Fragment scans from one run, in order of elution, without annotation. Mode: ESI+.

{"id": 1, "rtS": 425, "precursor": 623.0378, "data": [[97.0595, 16], [123.0374, 30], [137.0553, 22], [195.0981, 15], [209.0740, 18], [235.1306, 17], [279.1211, 15], [289.9465, 24], [393.9732, 55], [455.9897, 22], [475.9877, 25], [477.9836, 32], [540.0073, 100], [541.0093, 15], [558.0222, 36], [623.0345, 79]]}

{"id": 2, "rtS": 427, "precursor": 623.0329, "data": [[123.0794, 17], [335.2246, 14], [413.9814, 18], [455.9886, 24], [477.9890, 34], [540.0068, 72], [558.0224, 30], [623.0392, 100]]}

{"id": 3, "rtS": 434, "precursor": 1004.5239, "data": [[84.0406, 22], [101.0674, 75], [120.0780, 12], [136.0734, 83], [137.0761, 10], [155.0794, 11], [187.1429, 100], [188.1470, 10], [215.1366, 24], [216.1407, 14], [242.1475, 10], [265.1166, 11], [267.1175, 24], [283.1274, 22], [284.1268, 31], [343.1978, 23], [414.1723, 11], [419.1905, 16], [447.1874, 28], [560.2750, 16], [661.3222, 13], [789.4125, 10]]}

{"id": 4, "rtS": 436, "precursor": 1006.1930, "data": [[84.0394, 10], [101.0665, 60], [104.0495, 9], [120.0777, 10], [136.0725, 67], [137.0769, 16], [187.1425, 100], [188.1465, 9], [215.1399, 49], [267.1147, 14], [283.1306, 26], [284.1259, 27], [343.1968, 44], [396.1560, 10], [414.1744, 10], [419.1939, 9], [447.1853, 32], [474.3023, 9], [532.2709, 11], [560.2682, 15], [661.3162, 14], [789.4095, 15]]}

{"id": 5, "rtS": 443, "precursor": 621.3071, "data": [[209.0763, 36], [255.1272, 31], [331.9462, 41], [333.9438, 28], [393.9791, 47], [455.9841, 31], [477.9822, 51], [540.0091, 100], [558.0137, 40]]}

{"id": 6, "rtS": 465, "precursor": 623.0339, "data": [[104.1033, 25], [211.0928, 27], [223.0994, 22], [237.1106, 39], [295.1129, 30], [337.1624, 30], [393.9716, 36], [409.2191, 22], [475.9980, 29], [477.9936, 45], [540.0100, 100], [558.0236, 67], [623.0290, 87]]}

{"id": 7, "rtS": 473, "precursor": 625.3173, "data": [[123.0365, 8], [181.0811, 7], [309.1681, 5], [321.1984, 5], [322.1743, 5], [323.1558, 6], [329.1526, 5], [351.1800, 5], [413.9805, 5], [455.9868, 6], [457.9711, 5], [475.9963, 10], [477.9914, 10], [540.0021, 14], [558.0223, 8], [622.0284, 100], [623.0353, 20]]}

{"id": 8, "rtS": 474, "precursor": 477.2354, "data": [[97.0964, 3], [98.9808, 3], [111.1113, 3], [308.2963, 16], [309.2994, 4], [339.2900, 100], [340.2933, 17]]}

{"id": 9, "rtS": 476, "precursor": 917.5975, "data": [[104.1042, 17], [123.0401, 12], [216.0590, 12], [243.1404, 10], [266.2831, 31], [339.2909, 100], [340.2932, 31], [341.2966, 10], [420.2864, 13], [438.2980, 60], [439.3018, 11], [459.2516, 13], [462.2967, 16], [475.2094, 10], [480.3083, 46], [481.3152, 19], [482.2574, 11], [482.3627, 49], [483.2649, 13], [483.3650, 20], [677.9734, 20], [789.9905, 27]]}

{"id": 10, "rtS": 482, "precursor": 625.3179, "data": [[95.0823, 7], [121.0578, 6], [123.0400, 8], [137.0557, 5], [221.1083, 5], [247.9314, 5], [267.1218, 5], [269.1337, 6], [293.1374, 7], [309.1300, 5], [321.1676, 6], [367.1785, 7], [416.9550, 5], [455.9943, 6], [476.0036, 5], [477.9903, 7], [540.0056, 18], [622.0298, 100], [623.0363, 19]]}

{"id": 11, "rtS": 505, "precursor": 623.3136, "data": [[86.0929, 35], [123.0375, 42], [184.0710, 28], [193.0818, 31], [223.0942, 32], [251.0931, 39], [283.0248, 29], [335.2185, 29], [339.1441, 28], [341.3053, 36], [393.9648, 40], [455.9917, 40], [477.9906, 100], [540.0010, 81], [558.0145, 86]]}

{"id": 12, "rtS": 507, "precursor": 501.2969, "data": [[123.0397, 3], [145.9934, 4], [195.0002, 8], [210.9660, 3], [235.1331, 3], [341.3063, 35], [381.2968, 5], [443.2582, 10], [461.2645, 100], [462.2692, 13], [477.2341, 6]]}

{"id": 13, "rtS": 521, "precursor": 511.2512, "data": [[86.0912, 10], [104.1031, 100], [123.0380, 12], [124.9972, 16], [181.0814, 7], [184.0718, 62], [195.1013, 6], [253.1022, 5], [267.1222, 6], [294.3186, 8], [295.1535, 8], [449.2332, 8]]}

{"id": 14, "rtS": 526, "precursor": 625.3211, "data": [[123.0745, 5], [165.0533, 4], [179.0665, 6], [179.1010, 5], [181.0818, 7], [209.0756, 5], [281.1359, 5], [295.1503, 5], [307.1506, 10], [331.9539, 6], [393.9760, 5], [477.9879, 4], [540.0096, 13], [558.0143, 5], [622.0309, 100], [623.0295, 17]]}

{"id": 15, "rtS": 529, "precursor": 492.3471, "data": [[81.0659, 4], [95.0831, 4], [98.9777, 7], [99.0413, 3], [123.0381, 5], [123.0756, 6], [123.1133, 3], [155.0066, 10], [320.3332, 100], [321.3343, 30], [338.3414, 27], [339.3458, 9], [418.3049, 7], [492.3473, 12]]}

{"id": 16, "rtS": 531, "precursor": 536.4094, "data": [[86.0926, 31], [99.0365, 5], [104.1034, 100], [105.1063, 13], [123.0386, 5], [123.0763, 8], [124.9984, 24], [166.0611, 5], [184.0727, 71], [185.0782, 4], [193.0811, 5], [235.1316, 7], [240.1157, 5], [277.1465, 4], [279.1159, 6], [293.1331, 10], [295.1533, 4], [536.4098, 33]]}

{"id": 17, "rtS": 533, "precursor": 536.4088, "data": [[60.0758, 6], [86.0911, 17], [97.0606, 5], [104.1034, 100], [105.1030, 5], [123.0391, 7], [124.9961, 17], [139.0742, 5], [166.0585, 6], [181.0265, 6], [184.0722, 56], [185.0755, 5], [193.0843, 5], [197.0752, 5], [209.0801, 8], [223.0946, 5], [253.1357, 5], [279.1220, 8], [293.1354, 6], [341.2976, 7], [534.3810, 11], [536.4086, 18]]}

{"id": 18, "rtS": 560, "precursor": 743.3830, "data": [[123.0373, 7], [137.0552, 12], [163.0708, 5], [184.0725, 100], [185.0775, 6], [207.0994, 6], [209.0837, 7], [255.1208, 8], [283.1166, 5], [293.1382, 5], [325.1570, 8], [353.1933, 7], [361.2432, 5], [379.1728, 5], [385.1898, 7], [425.2667, 7], [605.5538, 18], [607.5668, 5]]}

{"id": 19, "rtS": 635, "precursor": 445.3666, "data": [[97.0601, 6], [121.1053, 5], [153.1165, 5], [181.0854, 10], [237.1439, 8], [443.3542, 11], [445.3650, 100]]}

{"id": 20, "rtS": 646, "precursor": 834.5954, "data": [[123.0389, 6], [137.0563, 4], [146.9775, 4], [184.0729, 56], [209.0779, 4], [224.2363, 9], [228.2325, 4], [236.2378, 100], [237.2403, 15], [252.2684, 8], [254.2490, 16], [255.2502, 6], [264.2689, 92], [265.2723, 18], [282.2795, 16], [283.2823, 4], [462.4712, 4], [474.4675, 10], [475.4673, 4], [492.4809, 51], [493.4839, 15], [816.5916, 4]]}

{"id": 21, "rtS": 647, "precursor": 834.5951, "data": [[86.0910, 7], [121.0607, 5], [123.0390, 7], [137.0532, 5], [184.0716, 87], [185.0761, 11], [197.0776, 7], [224.2380, 8], [236.2370, 100], [237.1084, 5], [237.2386, 19], [252.2688, 10], [254.2477, 21], [264.2689, 78], [265.2733, 11], [282.2821, 11], [361.2766, 5], [474.4670, 10], [476.4742, 6], [492.4793, 33], [493.4843, 15], [652.5938, 5]]}

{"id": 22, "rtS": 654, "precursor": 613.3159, "data": [[96.0409, 6], [123.0388, 18], [126.0511, 9], [137.0550, 6], [138.0526, 79], [139.0561, 7], [168.0623, 13], [183.0626, 7], [186.0754, 7], [197.0807, 5], [204.0848, 10], [235.1349, 6], [237.1078, 9], [252.2693, 18], [264.2693, 100], [265.2746, 14], [282.2794, 18], [283.2864, 6], [309.1314, 7], [309.1679, 5], [502.5002, 6], [520.5154, 13]]}

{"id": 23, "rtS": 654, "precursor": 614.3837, "data": [[85.0241, 4], [96.0396, 4], [104.1014, 4], [123.0386, 12], [126.0522, 14], [138.0525, 76], [139.0563, 6], [144.0623, 10], [168.0635, 18], [181.0831, 6], [186.0751, 11], [193.0835, 5], [204.0844, 9], [223.0943, 5], [252.2688, 13], [253.1069, 4], [264.2700, 100], [265.2735, 19], [282.2793, 16], [502.5009, 6], [520.5074, 11], [521.5203, 4]]}

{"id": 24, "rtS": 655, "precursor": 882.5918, "data": [[86.0912, 5], [97.0579, 4], [109.0948, 5], [123.0404, 10], [123.0778, 4], [137.0522, 9], [184.0719, 100], [185.0767, 4], [193.0818, 3], [237.1111, 7], [253.1120, 4], [255.1249, 6], [283.0166, 10], [293.1468, 4], [425.2139, 5], [461.2354, 4], [523.2507, 4], [627.5406, 7], [882.5927, 99]]}

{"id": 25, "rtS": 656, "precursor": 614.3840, "data": [[96.0404, 6], [123.0377, 6], [126.0515, 11], [138.0523, 80], [139.0563, 6], [144.0626, 10], [168.0638, 12], [181.0831, 3], [186.0752, 7], [204.0868, 10], [252.2661, 12], [253.2715, 5], [264.2691, 100], [265.2722, 20], [282.2790, 21], [283.2812, 3], [311.1500, 3], [520.5110, 7]]}

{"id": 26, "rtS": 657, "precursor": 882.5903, "data": [[86.0972, 3], [123.0394, 9], [137.0480, 3], [146.9786, 4], [181.0819, 4], [184.0712, 100], [185.0746, 14], [193.0824, 5], [195.0948, 4], [255.1176, 5], [269.1389, 3], [281.1065, 3], [281.1344, 7], [283.0171, 8], [341.3075, 4], [435.2328, 3], [603.5314, 3], [627.5391, 6], [882.5839, 12]]}

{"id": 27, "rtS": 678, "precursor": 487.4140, "data": [[109.0594, 3], [123.0397, 9], [123.0793, 4], [149.0953, 4], [181.0811, 6], [197.0777, 6], [209.0775, 5], [223.0971, 3], [277.1798, 3], [485.3970, 14], [487.4106, 100]]}

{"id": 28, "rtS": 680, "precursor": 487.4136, "data": [[121.0579, 6], [123.0384, 14], [123.0758, 6], [125.0165, 4], [181.0824, 10], [182.0866, 5], [281.1378, 5], [293.1723, 4], [297.1282, 5], [485.3950, 9], [487.4131, 100]]}

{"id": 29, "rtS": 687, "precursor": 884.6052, "data": [[123.0386, 2], [137.0558, 2], [153.0519, 1], [184.0724, 9], [185.0751, 1], [193.0829, 1], [197.0735, 1], [209.0750, 1], [237.1025, 1], [251.1257, 1], [255.1191, 2], [267.1214, 1], [283.0178, 1], [295.1304, 1], [341.3070, 1], [371.1868, 1], [385.1885, 1], [443.2337, 1], [605.5379, 1], [627.5361, 2], [722.5557, 1], [884.6064, 100]]}

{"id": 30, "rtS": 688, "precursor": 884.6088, "data": [[123.0392, 2], [123.1136, 1], [137.0561, 1], [177.0904, 1], [181.0825, 1], [184.0718, 10], [185.0737, 1], [193.0879, 1], [197.0782, 1], [221.1089, 1], [223.0944, 1], [233.1177, 1], [239.0882, 1], [254.1071, 1], [267.1211, 1], [337.1660, 1], [341.3059, 1], [347.0967, 1], [365.1098, 1], [722.5458, 2], [723.5599, 1], [884.6070, 100]]}

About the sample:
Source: Homo sapiens
Acquired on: maXis
Sample: clinical group: cystic fibrosis; material: sputum; extract: ethyl acetate and methanol; method: Bruker maXis Impact II, C18 reversed-phase LC-MS/MS
Project: Longitudinal CF Sputum Samples
